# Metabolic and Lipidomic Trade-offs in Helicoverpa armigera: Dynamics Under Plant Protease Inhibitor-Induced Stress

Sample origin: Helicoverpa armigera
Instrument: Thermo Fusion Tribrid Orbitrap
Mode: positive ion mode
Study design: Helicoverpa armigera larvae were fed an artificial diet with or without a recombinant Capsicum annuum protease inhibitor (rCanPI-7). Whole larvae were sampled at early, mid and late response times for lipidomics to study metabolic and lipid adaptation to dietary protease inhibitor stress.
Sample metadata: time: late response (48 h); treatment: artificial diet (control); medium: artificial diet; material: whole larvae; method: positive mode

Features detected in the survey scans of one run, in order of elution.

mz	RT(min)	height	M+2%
593.598	17.36	7.5e4	-
750.794	17.42	1.3e5	-
684.803	17.45	7.9e4	-
354.894	17.45	6.1e4	-
682.806	17.48	1.2e5	-
820.778	17.48	7.0e4	-
1014.712	17.48	4.2e4	-
886.768	17.51	1.1e5	-
616.815	17.55	8.7e4	-
888.766	17.55	8.4e4	-
752.791	17.55	8.0e4	-
956.754	17.55	6.5e4	-
891.784	17.55	4.1e4	-
1022.744	17.58	8.2e4	66
559.517	17.58	5.3e4	-
1160.716	17.58	4.2e4	-
587.549	17.61	6.6e4	-
1158.719	17.61	6.2e4	-
1092.729	17.61	4.9e4	-
599.380	17.64	1.6e5	-
577.869	17.64	1.0e5	-
954.756	17.64	9.1e4	-
1090.731	17.64	6.9e4	-
892.781	17.64	4.2e4	-
621.895	17.67	8.5e4	-
665.419	17.67	6.6e4	-
687.432	17.67	4.6e4	-
643.406	17.70	9.0e4	-
761.823	17.70	6.8e4	-
